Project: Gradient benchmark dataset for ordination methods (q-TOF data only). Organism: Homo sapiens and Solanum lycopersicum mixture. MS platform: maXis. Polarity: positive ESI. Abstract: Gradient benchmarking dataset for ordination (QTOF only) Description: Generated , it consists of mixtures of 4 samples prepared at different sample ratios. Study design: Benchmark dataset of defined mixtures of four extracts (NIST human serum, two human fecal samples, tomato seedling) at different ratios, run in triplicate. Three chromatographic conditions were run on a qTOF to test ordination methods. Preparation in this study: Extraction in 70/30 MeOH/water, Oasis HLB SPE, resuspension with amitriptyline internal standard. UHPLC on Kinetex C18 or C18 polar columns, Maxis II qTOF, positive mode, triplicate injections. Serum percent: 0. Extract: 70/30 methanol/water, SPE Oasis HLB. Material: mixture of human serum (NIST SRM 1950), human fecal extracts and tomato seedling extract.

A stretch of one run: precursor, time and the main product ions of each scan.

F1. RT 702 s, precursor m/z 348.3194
strong (>30%): 348.324
medium (5-30%): 86.094 112.075 138.091
weak (<5%): 87.072 124.110 128.109 138.067 152.112 164.140 166.123 180.140 236.200 250.216 251.224 292.270 321.335

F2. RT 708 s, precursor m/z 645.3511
strong (>30%): 282.278
medium (5-30%): 283.280 286.028 346.089 643.494
weak (<5%): 182.978 200.152 249.110 285.995 318.055 319.054 320.055 364.087 366.095 488.508 539.438 591.359

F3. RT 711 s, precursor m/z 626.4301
strong (>30%): 623.032 624.032
medium (5-30%): 541.015 608.427 626.439
weak (<5%): 393.975 413.971 414.966 415.972 416.976 456.990 475.997 476.996 477.987 478.992 540.005 542.013 559.024 609.437 622.017

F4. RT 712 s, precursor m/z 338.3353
strong (>30%): 282.277
medium (5-30%): 86.061 93.071 95.083 97.063 97.098 107.085 108.090 114.090 128.108 135.117 142.156 212.202 262.259 283.284 321.307
weak (<5%): 83.049 100.111 111.080 121.093 126.981 133.089 142.121 153.126 169.055 193.078 195.178 219.208 226.223 254.259 256.261 296.332

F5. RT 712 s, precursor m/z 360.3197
strong (>30%): 98.060 122.096 192.141

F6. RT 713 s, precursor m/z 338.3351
strong (>30%): 93.067 95.084 97.062 97.099 100.074 107.084 109.099 111.078 111.116 114.091 121.100 135.115 137.132 139.109 142.120 149.132 163.146 177.163 282.276 296.329 303.300 321.311
medium (5-30%): 123.113 125.095 128.106 136.119 153.125 167.143 184.169 191.179 195.171 198.182 205.195 212.200 283.277 304.304

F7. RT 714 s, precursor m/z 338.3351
strong (>30%): 93.068 95.083 97.064 97.100 100.074 107.084 109.100 111.079 111.115 114.090 121.100 125.095 135.115 139.110 149.131 163.147 296.329 303.303 321.315 338.339
medium (5-30%): 86.058 91.053 123.114 125.131 128.106 142.121 153.126 156.138 177.163 181.159 184.166 191.178 198.183 212.202 219.211 223.208

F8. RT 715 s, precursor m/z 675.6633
strong (>30%): 338.341
medium (5-30%): 111.116 121.100 135.116 139.111 142.121 149.131 163.146 198.182 254.248 303.304 304.307 321.315 322.319 339.345
weak (<5%): 97.099 109.099 111.079 114.090 123.117 125.094 128.106 137.132 153.125 156.136 170.155 177.160 184.170 191.178 212.199 219.210 226.216 237.218 240.232 268.263 282.278

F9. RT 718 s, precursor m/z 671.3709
strong (>30%): 308.294
medium (5-30%): 286.025 309.297 318.054 364.094 671.376
weak (<5%): 81.069 195.005 287.030 288.024 310.306 319.030 320.053 335.220 346.083 348.076 357.281 365.110 366.081

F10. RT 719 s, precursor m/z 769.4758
strong (>30%): 184.075 769.487
medium (5-30%): 195.005 255.218 307.230 491.262 492.256 519.293 599.458 712.582 754.604
weak (<5%): 95.086 103.039 104.106 221.117 296.146 313.283 349.236 357.274 713.583 767.492

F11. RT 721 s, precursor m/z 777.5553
strong (>30%): 777.566
medium (5-30%): 165.093 184.070 342.278
weak (<5%): 158.097 339.146 438.189

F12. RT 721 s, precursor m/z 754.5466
strong (>30%): 184.073
medium (5-30%): 185.081 679.523 736.543
weak (<5%): 149.136 175.133 235.135 237.108 253.103 275.201 323.252 436.278 454.301 455.307 751.545

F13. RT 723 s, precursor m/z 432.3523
strong (>30%): 191.105
medium (5-30%): 135.078 151.075 152.081 164.083 177.090 189.091 192.109 205.119
weak (<5%): 95.082 121.068 131.089 137.058 145.111 147.079 153.089 163.077 163.114 164.058 165.087 193.112 203.108 217.126 399.344

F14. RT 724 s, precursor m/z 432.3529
strong (>30%): 151.074 191.106
medium (5-30%): 152.081 164.082 177.090 189.090 192.110 203.105 205.120
weak (<5%): 135.079 163.072 163.111 165.088 173.095 176.081 190.096 217.123 295.301

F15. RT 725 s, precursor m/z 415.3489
strong (>30%): 151.075 177.089 191.107 205.118
medium (5-30%): 119.086 135.079 136.084 149.091 152.079 159.080 163.115 165.097 173.100 175.153 176.089 178.090 187.113 189.092 192.108 219.141
weak (<5%): 118.077 156.088 159.123 160.127

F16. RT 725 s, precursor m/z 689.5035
strong (>30%): 575.499 576.512
medium (5-30%): 85.097 169.026 219.082 239.235 263.233 264.243 283.107 294.241 306.279 337.272 459.129 577.476 577.508 668.493 686.446 687.416 687.458

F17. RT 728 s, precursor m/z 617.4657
strong (>30%): 477.984 540.004 617.475
medium (5-30%): 81.069 125.021 125.992 147.122 196.109 246.927 283.274 292.927 321.248 331.950 333.951 335.221 336.949 339.256 341.219 349.964 351.963 371.967 393.964 395.970 413.982 415.981 455.993 475.994 558.021

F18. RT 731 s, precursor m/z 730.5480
strong (>30%): 184.071 414.298
medium (5-30%): 85.064 135.112 147.114 158.075 163.148 175.142 187.144 189.164 199.146 209.132 215.181 229.159 229.182 237.107 238.140 252.158 257.188 266.176 299.255 321.254 322.261 332.226 339.270 415.302
weak (<5%): 149.132 155.142 175.107 231.172 276.244 295.243 340.271 357.275 447.341 453.241

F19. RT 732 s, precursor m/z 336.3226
strong (>30%): 336.323
medium (5-30%): 86.093 91.054 93.067 95.083 97.102 100.073 107.082 109.099 111.081 114.091 119.083 121.099 126.076 127.095 135.114 142.123 149.130 191.085 212.240 258.863 296.328 303.303 320.323

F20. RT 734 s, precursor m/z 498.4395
strong (>30%): 208.206
medium (5-30%): 184.073 196.204 209.211 226.213 236.237
weak (<5%): 95.089 98.095 169.129 177.169

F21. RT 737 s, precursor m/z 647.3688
strong (>30%): 282.278
medium (5-30%): 110.107 149.131 163.147 165.088 175.116 177.088 195.134 208.058 261.056 261.182 283.282 284.285 334.078 357.274 508.505 615.380 617.352 645.456 645.506
weak (<5%): 175.095 288.010 369.256 612.515 615.345

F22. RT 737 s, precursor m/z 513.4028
strong (>30%): 256.260 283.265 511.294
medium (5-30%): 197.079 284.257 381.331

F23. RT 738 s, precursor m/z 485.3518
strong (>30%): 151.074 228.235 229.232 283.267 284.267 483.385
medium (5-30%): 255.237 326.289

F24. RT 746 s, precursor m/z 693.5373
strong (>30%): 552.533 553.536
medium (5-30%): 117.090 131.071 134.980 163.074 165.090 179.074 184.074 221.115 255.125 262.253 266.290 295.150 326.304 327.316 340.324 506.495 518.498 522.521 523.516 524.502 534.522 535.526 554.546 636.554 691.504

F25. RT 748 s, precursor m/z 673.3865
strong (>30%): 308.294
medium (5-30%): 288.041 309.297 334.082 641.369 642.375
weak (<5%): 176.034 208.056 316.081 317.074 318.062 336.083 643.382 644.381

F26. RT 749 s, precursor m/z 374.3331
strong (>30%): 95.083 112.077 125.095 150.129 178.123

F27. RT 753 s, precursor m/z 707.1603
strong (>30%): 134.980 184.073 597.489 707.169
medium (5-30%): 112.998 135.114 142.942 149.138 169.021 184.880 195.111 223.066 225.042 299.055 300.062 356.066 360.035 362.044 427.221 429.253 453.229 495.262 496.271 551.333 575.511 593.445 594.449 595.470 596.462 598.489 599.503 607.392 608.391 648.453 664.459 705.444

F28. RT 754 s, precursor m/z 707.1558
strong (>30%): 134.981 184.073 224.065 225.051 301.055 355.071 356.069 357.065 359.029 360.034 361.026 495.269 575.500 595.475 597.488 663.453
medium (5-30%): 175.143 223.059 262.253 286.014 287.003 299.055 300.069 358.061 362.025 427.223 431.091 517.506 551.322 552.333 576.507 593.460 594.458 598.487 607.398 664.447

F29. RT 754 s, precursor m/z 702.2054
strong (>30%): 223.064 285.009 299.062 355.070 356.070 359.028
medium (5-30%): 149.045 167.054 184.072 224.063 225.044 226.041 239.095 266.996 281.049 282.047 286.013 297.081 300.064 301.059 303.022 341.014 357.073 360.028 361.026 371.102 372.104 373.081 429.089 430.093 445.111 573.479 574.492 575.504 593.451
weak (<5%): 261.221

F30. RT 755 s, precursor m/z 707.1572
strong (>30%): 223.065 225.044 285.009 287.007 299.061 300.061 301.062 355.070 356.071 357.069 359.031 361.028
medium (5-30%): 134.981 167.055 184.073 224.066 226.045 227.046 281.049 286.011 302.057 341.023 343.013 358.067 360.027 371.096 373.092 429.092 430.084 431.092 432.087 534.515 551.324 575.500 595.469 597.479

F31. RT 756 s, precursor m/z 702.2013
strong (>30%): 223.063 285.010 299.062 355.069 356.071 359.028
medium (5-30%): 149.043 167.054 184.072 224.064 225.043 226.044 239.094 267.000 281.050 286.011 297.081 300.061 301.058 341.019 357.066 360.028 361.026 371.099 429.089 430.086
weak (<5%): 207.030 287.009 342.014 358.066 372.100 373.085 431.082 445.119 573.488 574.486

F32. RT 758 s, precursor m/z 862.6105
strong (>30%): 264.268 520.508
medium (5-30%): 252.267 265.269 282.278 502.498 521.515
weak (<5%): 247.247 253.266 256.262 490.492 522.516 844.629 845.624

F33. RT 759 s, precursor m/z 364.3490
strong (>30%): 95.084 126.091 171.115 179.110 181.070 187.109 291.269 308.292 309.297

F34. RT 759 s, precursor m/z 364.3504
strong (>30%): 364.356
medium (5-30%): 98.057 112.075 308.297
weak (<5%): 81.021 93.067 105.066 109.067 109.102 123.038 123.118 126.090 154.123 193.081 237.114 240.258 251.129 322.338

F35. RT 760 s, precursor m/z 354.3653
strong (>30%): 284.294
medium (5-30%): 102.083 107.089 123.104 144.140 171.099 242.253 262.137 285.294

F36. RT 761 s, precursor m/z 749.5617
strong (>30%): 355.261 356.264
medium (5-30%): 83.037 95.089 117.089 148.995 149.130 161.136 184.074 235.168 237.111 245.150 261.180 271.200 289.212 309.261 310.271 311.263 337.254 339.257 357.273 373.272 374.268 467.248 467.396 575.509 576.523 577.495 583.451 600.519 621.496 747.492
weak (<5%): 97.103 274.269 358.286 599.487

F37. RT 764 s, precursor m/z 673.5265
strong (>30%): 309.257 337.251 355.263
medium (5-30%): 125.093 145.101 147.117 149.131 201.164 215.178 227.142 245.154 310.260 338.255 356.267 357.274 373.271
weak (<5%): 109.099 135.079 161.131 163.146 199.148 209.131 213.163 216.181 241.159 243.174 246.157 247.168 247.243 255.173 259.168 261.185 265.254 311.267 319.238 327.266

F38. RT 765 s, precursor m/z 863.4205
strong (>30%): 695.523 696.523
medium (5-30%): 697.529
weak (<5%): 203.067 395.260 402.195 435.267 698.516

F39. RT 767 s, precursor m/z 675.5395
strong (>30%): 309.257 337.251 355.263
medium (5-30%): 145.100 161.134 163.145 189.163 215.176 227.142 245.151 247.167 247.241 265.252 310.260 311.270 319.243 338.256 356.267 357.278
weak (<5%): 123.114 125.097 135.116 149.131 187.151 199.146 201.160 203.181 207.136 228.152 229.160 229.191 241.158 261.191 279.215 321.255 673.516

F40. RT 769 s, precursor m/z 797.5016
strong (>30%): 184.073 519.287
medium (5-30%): 121.103 191.097 335.257 337.126 497.316 520.289 538.518 629.475 795.580
